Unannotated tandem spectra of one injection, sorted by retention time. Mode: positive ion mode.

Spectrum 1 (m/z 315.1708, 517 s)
1. Peak: 60.0564 / 32
2. Peak: 69.0706 / 52
3. Peak: 122.0602 / 4
4. Peak: 144.0806 / 9
5. Peak: 150.0544 / 8
6. Peak: 170.0600 / 9
7. Peak: 188.0704 / 13
8. Peak: 198.1275 / 9
9. Peak: 212.0710 / 5
10. Peak: 212.1434 / 6
11. Peak: 214.1226 / 10
12. Peak: 224.1430 / 100
13. Peak: 225.1465 / 10
14. Peak: 228.0890 / 8
15. Peak: 230.0816 / 4
16. Peak: 238.1229 / 8
17. Peak: 242.1535 / 29
18. Peak: 247.1067 / 6
19. Peak: 255.1132 / 6
20. Peak: 256.1330 / 53
21. Peak: 256.2266 / 9
22. Peak: 257.1368 / 8
23. Peak: 270.1482 / 8
24. Peak: 297.1590 / 12
25. Peak: 298.1429 / 42

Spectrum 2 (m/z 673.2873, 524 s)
1. Peak: 70.0658 / 13
2. Peak: 81.9780 / 3
3. Peak: 230.1179 / 3
4. Peak: 258.1120 / 16
5. Peak: 305.2455 / 3
6. Peak: 318.1459 / 3
7. Peak: 556.9742 / 3
8. Peak: 583.2559 / 5
9. Peak: 673.2867 / 100

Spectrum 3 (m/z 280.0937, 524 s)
1. Peak: 71.9145 / 2
2. Peak: 84.0562 / 7
3. Peak: 106.0650 / 2
4. Peak: 149.0232 / 4
5. Peak: 211.1220 / 3
6. Peak: 224.0377 / 11
7. Peak: 230.1173 / 37
8. Peak: 235.1447 / 2
9. Peak: 236.1041 / 46
10. Peak: 237.1085 / 4
11. Peak: 239.1539 / 9
12. Peak: 258.1122 / 2
13. Peak: 277.1306 / 3
14. Peak: 280.0942 / 100

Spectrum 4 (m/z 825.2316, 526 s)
1. Peak: 71.0866 / 6
2. Peak: 71.0901 / 4
3. Peak: 230.1174 / 21
4. Peak: 258.1125 / 43
5. Peak: 478.1343 / 4
6. Peak: 479.1438 / 4
7. Peak: 480.1460 / 10
8. Peak: 481.1556 / 4
9. Peak: 489.0896 / 4
10. Peak: 499.1649 / 6
11. Peak: 507.1028 / 20
12. Peak: 508.1031 / 13
13. Peak: 510.1230 / 6
14. Peak: 512.1375 / 43
15. Peak: 522.1219 / 13
16. Peak: 523.1331 / 4
17. Peak: 524.1397 / 17
18. Peak: 542.1505 / 16
19. Peak: 568.1279 / 100
20. Peak: 569.1344 / 25
21. Peak: 609.1541 / 15

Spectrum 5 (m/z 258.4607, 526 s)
1. Peak: 230.1172 / 100
2. Peak: 231.1205 / 14

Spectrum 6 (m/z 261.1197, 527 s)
1. Peak: 230.1173 / 30
2. Peak: 231.1206 / 21
3. Peak: 232.1235 / 100
4. Peak: 233.1262 / 9
5. Peak: 261.1206 / 22

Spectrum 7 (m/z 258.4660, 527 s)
1. Peak: 230.1173 / 100
2. Peak: 231.1206 / 14

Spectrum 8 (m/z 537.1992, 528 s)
1. Peak: 97.0597 / 5
2. Peak: 148.0035 / 42
3. Peak: 212.1062 / 7
4. Peak: 280.0939 / 55
5. Peak: 281.0991 / 4
6. Peak: 393.2398 / 9
7. Peak: 394.2459 / 4
8. Peak: 411.2495 / 100
9. Peak: 412.2540 / 37
10. Peak: 500.2394 / 5
11. Peak: 518.2487 / 7

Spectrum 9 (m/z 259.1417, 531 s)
1. Peak: 230.1173 / 100
2. Peak: 231.1205 / 23

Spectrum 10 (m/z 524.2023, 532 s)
1. Peak: 134.0601 / 11
2. Peak: 152.0702 / 27
3. Peak: 166.0863 / 5
4. Peak: 178.0497 / 22
5. Peak: 194.0811 / 100
6. Peak: 242.1176 / 4
7. Peak: 287.1400 / 4
8. Peak: 299.1387 / 4
9. Peak: 313.1176 / 6
10. Peak: 325.1171 / 5
11. Peak: 331.1287 / 5
12. Peak: 343.1281 / 59
13. Peak: 347.1589 / 15
14. Peak: 355.1287 / 6

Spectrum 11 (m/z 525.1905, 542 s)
1. Peak: 136.0621 / 6
2. Peak: 200.1074 / 11
3. Peak: 214.1225 / 10
4. Peak: 242.1172 / 100
5. Peak: 243.1208 / 10

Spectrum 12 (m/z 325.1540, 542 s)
1. Peak: 120.0808 / 4
2. Peak: 178.0860 / 14
3. Peak: 281.0376 / 100
4. Peak: 282.0405 / 11
5. Peak: 297.1231 / 4
6. Peak: 325.1536 / 6

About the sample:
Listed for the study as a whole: Maribacter ulvicola strain DSM 15366, Algoriphagus sp. PR1, Zobellia uliginosa, Labrenzia sp. 011
Medium: marine broth
Extract: SPE with methanol steps (20, 50, 100%)
Data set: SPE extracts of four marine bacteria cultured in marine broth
